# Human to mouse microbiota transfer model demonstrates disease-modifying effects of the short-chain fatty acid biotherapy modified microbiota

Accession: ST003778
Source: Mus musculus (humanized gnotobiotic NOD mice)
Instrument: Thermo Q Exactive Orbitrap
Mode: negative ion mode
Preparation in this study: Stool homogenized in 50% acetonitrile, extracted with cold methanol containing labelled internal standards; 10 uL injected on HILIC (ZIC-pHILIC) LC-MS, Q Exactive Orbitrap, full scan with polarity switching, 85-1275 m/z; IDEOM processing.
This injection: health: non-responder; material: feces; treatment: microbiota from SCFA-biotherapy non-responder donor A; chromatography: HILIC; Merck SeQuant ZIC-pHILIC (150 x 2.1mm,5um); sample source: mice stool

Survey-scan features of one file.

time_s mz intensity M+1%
499 161.045 1.1e8 7
499 333.134 4.2e6 24
500 87.008 3.0e6 -
502 165.056 2.7e7 9
502 204.067 8.7e6 -
508 159.030 5.6e6 9
508 184.061 5.4e6 11
513 236.056 2.7e7 13
513 171.030 8.0e6 8
513 182.046 3.3e6 9
515 173.053 3.0e6 24
516 231.051 2.4e7 9
517 347.113 1.2e7 21
517 111.020 3.0e6 -
518 199.061 1.4e7 12
518 188.035 8.0e6 -
520 143.046 1.7e7 3
520 234.044 6.6e6 11
520 218.103 3.6e6 -
522 164.986 1.1e7 5
523 179.039 4.4e6 -
526 177.023 2.6e6 9
527 201.040 3.8e6 -
531 153.019 1.2e7 7
531 163.061 8.8e6 8
532 162.049 4.4e6 17
532 168.067 4.4e6 9
533 87.009 2.7e6 -
534 220.101 7.4e6 -
534 157.014 3.0e6 -
534 188.056 2.7e6 -
534 165.030 2.6e6 -
535 221.067 5.8e6 8
535 113.024 2.9e6 7
535 124.040 2.6e6 -
538 205.072 4.4e6 8
538 233.067 2.9e6 -
539 225.007 1.6e7 7
546 177.040 3.4e6 6
548 262.083 4.0e6 11
552 269.067 5.9e6 13
558 165.067 1.1e7 10
561 251.079 6.7e6 9
561 166.018 3.5e6 -
564 243.124 4.0e6 -
564 110.976 3.1e6 -
568 307.082 6.5e6 18
569 181.051 6.1e6 -
571 159.030 4.8e6 8
572 188.093 3.2e6 9
572 160.061 2.6e6 -
577 187.072 1.6e7 8
577 185.045 7.3e6 -
582 254.067 1.0e7 13
584 172.062 6.6e6 -
586 154.051 3.5e6 7
587 215.056 9.5e6 9
588 269.126 5.6e6 -
591 111.020 7.5e6 -
594 164.072 2.0e7 11
595 361.114 5.0e6 -
597 89.024 1.0e7 5
597 194.997 8.2e6 6
597 165.023 3.4e6 -
599 253.119 2.4e7 13
602 206.997 6.2e7 7
602 251.077 3.6e6 9
608 332.078 4.0e6 20
611 135.031 3.7e6 7
614 235.082 3.4e6 -
614 226.083 3.3e6 8
617 211.028 9.0e6 8
620 173.057 3.3e6 6
620 305.088 2.7e6 -
622 172.007 3.2e6 -
622 201.040 2.7e6 -
623 225.007 3.6e7 -
624 297.109 2.8e6 13
626 214.072 4.0e6 9
626 226.011 2.7e6 19
628 270.098 4.2e6 13
629 128.035 1.0e7 6
629 133.051 3.0e6 -
631 323.098 8.3e6 14
633 130.087 2.7e7 -
633 137.104 5.0e6 -
633 152.002 4.3e6 -
634 252.099 5.8e6 11
634 161.045 3.3e6 -
634 184.061 3.0e6 -
636 202.072 1.2e7 -
637 139.051 1.2e7 8
639 238.072 3.3e6 -
643 331.118 3.2e6 -
645 160.040 2.8e6 -
646 277.093 5.5e6 -
646 206.066 4.1e6 -
646 269.043 3.3e6 13
647 228.028 1.5e7 -
647 413.098 6.8e6 -
648 162.056 2.2e7 -
648 206.062 3.4e6 -
648 206.077 3.1e6 -
649 206.046 5.1e8 11
649 227.023 3.2e7 -
649 139.040 3.3e6 9
650 163.061 2.3e7 7
650 305.070 1.9e7 15
650 242.022 3.0e6 -
650 370.113 2.7e6 29
651 267.073 3.3e7 12
651 191.002 1.3e7 7
651 269.066 1.2e7 14
651 152.031 1.2e7 18
651 206.072 2.6e6 -
652 135.031 6.2e6 7
652 206.013 2.8e6 -
653 245.049 3.7e6 -
655 266.089 4.5e6 9
657 305.125 4.2e6 12
658 226.036 6.7e6 -
658 217.108 5.7e6 13
661 286.093 8.3e6 12
661 241.108 6.9e6 13
661 231.051 4.3e6 -
666 203.056 7.5e6 8
666 214.072 5.7e6 9
666 159.077 4.0e6 -
670 229.072 1.2e7 10
670 287.125 7.8e6 14
670 119.035 6.0e6 5
670 137.036 4.0e6 8
672 177.040 5.5e6 -
672 247.119 5.3e6 13
672 149.072 4.8e6 9
672 309.107 3.1e6 11
673 139.007 1.2e7 4
675 187.098 6.7e6 11
678 158.046 1.7e7 7
680 289.093 7.5e6 -
681 272.077 2.9e6 14
682 148.044 5.2e6 -
683 179.056 9.3e6 -
689 217.072 7.0e6 9
689 221.067 5.3e6 -
695 203.083 2.9e6 23
696 124.991 5.1e6 -
700 215.056 2.9e6 10
702 205.072 5.8e6 10
705 182.046 6.3e6 9
706 267.072 2.8e6 -
710 318.083 3.0e6 -
714 177.040 2.6e6 -
716 121.051 3.2e6 6
718 187.036 3.1e6 8
719 137.061 2.9e7 9
720 181.051 3.6e7 11
720 203.033 3.7e6 -
728 301.104 7.0e6 13
728 203.067 3.7e6 8
730 255.135 5.5e6 13
731 149.045 6.4e7 6
732 197.012 1.3e7 6
733 294.084 6.2e6 15
735 387.060 1.1e7 15
736 215.056 2.6e6 13
740 105.019 1.5e7 -
742 116.072 1.2e7 7
746 200.056 5.3e6 9
747 263.056 4.9e6 -
747 128.035 3.6e6 8
748 290.088 1.4e8 13
748 254.067 9.9e6 -
748 312.070 3.4e6 12
748 165.040 3.0e6 6
752 144.975 5.4e6 -
754 227.023 3.1e7 7
754 222.039 7.6e6 -
755 292.104 1.7e7 13
755 367.124 6.0e6 -
756 300.120 2.9e6 13
759 426.126 6.4e6 -
760 359.157 7.5e6 16
760 122.968 4.7e6 -
761 114.056 1.5e7 7
761 166.957 3.5e6 -
762 162.960 2.8e6 -
767 172.061 5.0e6 9
768 188.939 5.0e6 -
768 184.968 3.7e6 -
769 135.030 1.4e7 5
772 205.035 5.9e6 8
772 100.986 1.2e7 -
772 129.019 3.4e6 7
775 262.093 7.3e6 11
782 180.067 1.1e7 -
784 274.105 4.9e6 12
790 312.095 4.4e6 13
791 179.056 1.4e7 7
799 165.040 3.6e7 5
